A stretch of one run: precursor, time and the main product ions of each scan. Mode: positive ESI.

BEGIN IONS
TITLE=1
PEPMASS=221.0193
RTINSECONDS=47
221.0215 7
202.9972 4
202.9610 6
197.9921 60
185.0730 2
179.9814 47
179.1070 3
179.0265 22
174.9860 9
172.9888 23
165.0549 4
161.0964 5
161.0160 16
159.0656 5
156.9754 6
154.9783 17
119.0343 2
118.0352 9
109.0370 4
107.0411 100
100.0246 22
82.0141 4
END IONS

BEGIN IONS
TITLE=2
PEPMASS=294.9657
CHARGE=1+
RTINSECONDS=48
271.9663 2
251.9403 2
244.9882 3
228.9246 100
210.9930 4
210.9140 16
191.9896 3
107.0411 52
82.9452 19
80.9482 32
END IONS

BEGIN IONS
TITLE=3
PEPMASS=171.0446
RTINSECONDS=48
171.0446 43
161.0603 23
143.0497 31
130.0169 6
87.0549 96
85.0592 100
END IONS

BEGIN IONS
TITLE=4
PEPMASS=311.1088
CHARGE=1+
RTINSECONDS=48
268.0837 3
245.0675 100
244.9886 7
227.0569 89
179.0263 78
161.0158 50
143.0043 3
END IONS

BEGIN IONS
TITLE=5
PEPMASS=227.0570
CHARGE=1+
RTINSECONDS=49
227.0571 21
204.0396 3
202.0426 2
186.0291 2
181.0235 26
179.0266 100
172.0458 6
163.0130 16
161.0160 67
160.9860 4
143.0046 2
142.9736 3
142.9389 5
END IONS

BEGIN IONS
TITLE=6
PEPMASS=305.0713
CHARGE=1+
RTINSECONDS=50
262.9991 3
262.0461 3
256.9950 3
245.0677 55
244.9887 6
239.0301 100
238.9851 4
238.9512 5
227.0571 43
221.0195 85
179.0265 85
172.9888 39
161.0159 47
160.9865 2
159.0273 2
154.9781 29
143.0044 3
107.0410 8
END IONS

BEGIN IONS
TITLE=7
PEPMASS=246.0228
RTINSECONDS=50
241.0173 48
231.0938 29
230.0913 4
229.0551 4
228.0588 74
223.0067 48
222.9733 4
210.0963 9
208.9555 15
187.1039 34
186.1002 9
181.0234 11
180.0277 100
179.0266 21
163.0128 4
162.0169 68
161.9864 4
161.0603 22
161.0160 15
143.0498 38
138.0752 3
107.0410 11
END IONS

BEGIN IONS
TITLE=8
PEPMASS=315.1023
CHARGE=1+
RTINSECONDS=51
272.0779 3
249.0616 100
248.0656 3
247.0647 30
237.0860 6
231.0506 89
230.0557 2
229.0541 23
189.0551 4
183.0204 56
182.0247 3
181.0235 40
179.0266 2
171.0447 20
165.0094 37
164.9209 4
163.0129 23
146.9976 2
107.0410 5
82.9452 8
80.9482 25
END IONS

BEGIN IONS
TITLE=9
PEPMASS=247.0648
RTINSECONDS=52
247.0638 79
242.0163 2
229.0541 76
224.0079 3
215.1028 2
187.0222 13
181.0236 100
180.9850 14
179.0267 11
169.0119 2
163.0130 67
162.9743 3
161.0163 7
145.0022 4
144.9713 2
144.0509 3
102.9712 3
84.9600 14
82.9460 2
80.9488 2
END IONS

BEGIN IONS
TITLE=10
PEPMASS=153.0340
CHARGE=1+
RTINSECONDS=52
148.0275 19
143.0497 42
135.0809 3
130.0170 100
129.0497 2
129.0208 3
125.0115 7
120.0327 18
120.0233 2
112.0066 7
111.0808 4
111.0372 4
108.0168 3
107.0859 4
107.0495 3
107.0011 28
102.0222 45
93.0702 3
88.9906 12
85.0651 23
85.0594 3
84.0115 9
END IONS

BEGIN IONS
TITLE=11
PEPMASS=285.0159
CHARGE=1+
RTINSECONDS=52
270.1219 7
252.1106 4
239.1393 3
239.1027 4
225.1249 2
224.1162 3
218.9742 21
218.8964 2
205.0507 2
200.9639 24
197.0924 7
187.0220 3
164.9209 45
136.0625 2
107.0411 100
85.0591 3
END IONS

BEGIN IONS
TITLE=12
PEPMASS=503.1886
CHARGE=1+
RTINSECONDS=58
503.1861 100
459.1620 3
431.1661 4
429.1501 2
415.1726 3
333.1298 52
303.1194 3
300.0950 3
287.1256 2
274.1150 2
255.0967 3
230.1266 6
219.0770 2
207.0771 3
199.1075 3
197.0923 4
193.0983 3
186.1003 5
175.0875 3
167.0705 5
153.0551 14
89.0598 3
END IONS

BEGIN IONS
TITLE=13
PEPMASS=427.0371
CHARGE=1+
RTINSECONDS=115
427.0372 100
409.1234 3
391.1066 2
300.1319 2
299.1245 8
285.1089 4
283.1299 3
271.1295 27
269.1139 56
257.0781 2
254.0898 2
253.1193 3
251.1038 2
244.0827 3
241.1190 3
239.1036 3
225.0874 2
223.1080 3
223.0728 3
213.0879 3
212.0560 4
197.0562 4
END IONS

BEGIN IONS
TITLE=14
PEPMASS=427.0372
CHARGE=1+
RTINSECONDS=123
427.0371 100
300.1319 3
299.1247 7
285.1086 4
283.1292 3
271.1295 27
269.1139 56
257.0776 2
254.0902 2
253.1188 3
251.1029 2
244.0820 3
241.1189 3
239.1040 3
237.0886 2
225.0875 2
223.1080 3
223.0728 3
213.0879 3
212.0793 2
212.0558 4
197.0561 4
END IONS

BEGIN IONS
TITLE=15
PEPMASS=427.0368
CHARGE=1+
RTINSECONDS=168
427.0372 100
409.1127 3
391.1003 3
363.1093 3
345.0988 3
300.1313 3
299.1245 9
285.1093 5
283.1299 3
271.1294 28
269.1140 54
257.0796 4
253.1196 4
244.0823 3
241.1188 3
239.1042 4
237.0884 3
223.1077 3
223.0728 3
213.0898 3
212.0560 4
197.0564 3
END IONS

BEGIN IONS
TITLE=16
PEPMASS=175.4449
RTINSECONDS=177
157.0056 10
147.0808 6
147.0639 15
146.0605 2
129.0702 4
125.0599 5
119.0860 4
111.0806 4
101.0153 4
99.0443 2
97.0648 5
91.0545 3
87.0443 100
83.0857 3
83.0493 3
83.0130 4
END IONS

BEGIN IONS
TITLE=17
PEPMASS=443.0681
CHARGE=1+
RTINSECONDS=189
443.0681 32
315.1557 7
259.1292 3
245.1138 100
244.1060 27
230.0901 8
200.1160 4
198.9617 46
198.1003 7
186.1002 8
185.0924 47
END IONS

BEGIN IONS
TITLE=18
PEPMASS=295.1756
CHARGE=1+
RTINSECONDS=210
278.1025 5
277.1535 16
277.1171 19
263.1391 11
249.1227 8
245.1290 7
231.1026 7
203.1057 5
189.1124 8
189.0913 7
177.1133 7
161.0963 6
145.0862 100
133.0862 31
124.0760 11
109.0650 5
103.0391 13
101.0599 46
99.0442 15
89.0599 81
87.0443 13
83.0494 5
END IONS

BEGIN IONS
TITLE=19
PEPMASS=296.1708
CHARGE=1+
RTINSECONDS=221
279.1448 24
278.1414 6
278.1035 10
269.1601 13
260.0923 3
251.1498 8
250.1079 5
232.0968 4
191.0917 12
177.1125 16
175.0970 16
165.1122 5
163.0969 7
162.1030 14
147.0655 12
133.0862 19
131.0705 30
107.0705 2
103.0754 7
103.0392 100
89.0599 45
87.0443 36
END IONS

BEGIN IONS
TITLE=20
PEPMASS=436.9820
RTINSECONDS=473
325.0068 5
186.9982 4
180.9642 13
146.9764 10
144.9875 100
113.0599 17
113.0154 3
110.0187 3
109.0109 5
101.0154 3
96.9608 6
END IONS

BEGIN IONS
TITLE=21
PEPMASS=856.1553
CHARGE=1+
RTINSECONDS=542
184.0736 100
125.0000 9
104.1071 22
86.0966 17
END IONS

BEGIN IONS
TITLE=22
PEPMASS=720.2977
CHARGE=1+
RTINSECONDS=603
720.2952 22
592.3856 100
440.2659 3
400.2359 3
361.2183 3
192.1234 6
184.0735 16
145.1035 3
133.1034 2
132.1023 5
131.0876 3
119.0876 3
107.0874 2
105.0717 4
104.1087 11
95.0871 3
93.0715 4
91.0558 6
83.0871 2
81.0714 2
79.0558 3
END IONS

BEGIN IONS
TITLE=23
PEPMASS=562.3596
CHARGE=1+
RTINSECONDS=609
178.1077 5
132.1021 23
104.1071 100
86.0966 5
END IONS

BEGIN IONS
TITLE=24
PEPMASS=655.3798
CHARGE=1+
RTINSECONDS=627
655.3831 100
637.3719 5
611.3927 3
575.4139 66
557.4005 3
549.3190 2
531.3832 2
513.3765 9
455.1659 12
411.1405 2
375.1995 2
367.1141 4
331.1730 2
323.0865 3
287.1467 2
236.1492 2
230.1473 4
229.1439 7
185.0776 1
184.0736 6
104.1072 2
81.0701 2
END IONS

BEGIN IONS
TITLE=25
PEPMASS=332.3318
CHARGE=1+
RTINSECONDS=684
332.3340 100
240.2691 15
186.2214 1
184.2065 1
156.1750 2
136.1124 32
119.0857 7
91.0544 51
85.1014 2
END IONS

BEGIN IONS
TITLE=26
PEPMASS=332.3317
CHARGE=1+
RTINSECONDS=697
332.3350 100
240.2691 16
212.2378 2
186.2218 2
184.2064 3
158.1911 1
156.1751 5
136.1124 31
119.0858 14
91.0544 54
85.1015 2
END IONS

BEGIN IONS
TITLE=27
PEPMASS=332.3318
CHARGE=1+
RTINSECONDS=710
332.3367 100
240.2691 15
220.1839 1
212.2375 3
192.1519 2
186.2220 4
184.2062 5
158.1908 2
156.1751 10
136.1124 32
134.0967 2
119.0858 21
91.0544 54
85.1016 3
END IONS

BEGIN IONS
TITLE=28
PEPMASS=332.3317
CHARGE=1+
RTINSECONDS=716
240.2690 28
212.2376 6
192.1515 3
186.2218 10
184.2063 12
158.1904 4
156.1751 18
136.1124 65
134.0964 2
119.0858 43
91.0544 100
85.1017 4
END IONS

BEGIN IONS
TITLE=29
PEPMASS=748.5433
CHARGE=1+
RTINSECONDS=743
705.5016 100
579.3612 39
453.2197 30
327.0790 55
214.0909 2
104.1077 3
95.0858 3
85.1015 14
83.0858 2
END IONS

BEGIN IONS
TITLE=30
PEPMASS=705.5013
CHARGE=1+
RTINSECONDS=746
705.4965 100
679.1580 2
585.7786 2
579.3607 57
453.2197 46
327.0787 89
251.0458 2
246.3054 2
184.0726 3
144.1018 2
100.1118 2
95.0853 2
89.0597 2
85.1014 17
81.0699 2
END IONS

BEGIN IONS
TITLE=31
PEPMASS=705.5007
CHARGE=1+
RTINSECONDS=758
705.4969 99
667.9639 2
579.3610 47
453.2199 46
429.0569 2
327.0788 100
251.0469 3
236.1502 3
184.0740 2
109.1016 2
100.1121 3
85.1014 15
END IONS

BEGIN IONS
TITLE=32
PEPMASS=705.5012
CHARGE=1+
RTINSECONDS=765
705.4976 86
579.3605 51
453.2198 49
327.0786 100
236.1478 3
85.1014 15
END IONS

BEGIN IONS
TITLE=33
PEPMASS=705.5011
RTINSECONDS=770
705.4986 95
579.3608 58
453.2200 48
430.0909 14
372.1030 22
371.1022 17
360.0292 33
359.0294 28
356.0710 69
355.0706 63
327.0786 89
300.0625 40
299.0622 55
286.0105 34
285.0101 54
226.0435 14
225.0431 37
224.0646 19
223.0641 41
167.0557 14
91.0575 100
85.1014 16
END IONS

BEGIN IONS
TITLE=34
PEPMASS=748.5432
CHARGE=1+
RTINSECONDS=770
705.5016 100
579.3608 35
453.2195 28
327.0786 49
285.2428 7
85.1014 10
END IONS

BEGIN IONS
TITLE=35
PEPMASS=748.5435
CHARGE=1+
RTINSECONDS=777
705.5021 100
579.3608 37
453.2198 31
327.0790 59
285.2443 3
104.1071 2
85.1015 12
END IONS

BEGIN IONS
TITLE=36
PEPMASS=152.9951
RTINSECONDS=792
152.9952 10
140.9756 11
135.9703 16
133.9748 3
129.9792 40
121.0233 2
118.9676 5
117.9597 25
115.9642 6
112.0181 50
111.9685 90
111.0203 6
109.0197 3
106.9632 4
101.0112 12
100.0146 18
98.0074 39
97.0098 6
89.0021 100
88.9525 20
88.0045 16
79.9967 7
END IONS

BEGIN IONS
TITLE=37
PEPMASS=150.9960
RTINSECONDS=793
131.9744 28
113.9638 55
110.0201 28
99.0138 4
96.0094 3
87.0042 100
77.9990 27
END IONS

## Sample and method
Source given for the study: environmental samples
Instrument: Q Exactive
Study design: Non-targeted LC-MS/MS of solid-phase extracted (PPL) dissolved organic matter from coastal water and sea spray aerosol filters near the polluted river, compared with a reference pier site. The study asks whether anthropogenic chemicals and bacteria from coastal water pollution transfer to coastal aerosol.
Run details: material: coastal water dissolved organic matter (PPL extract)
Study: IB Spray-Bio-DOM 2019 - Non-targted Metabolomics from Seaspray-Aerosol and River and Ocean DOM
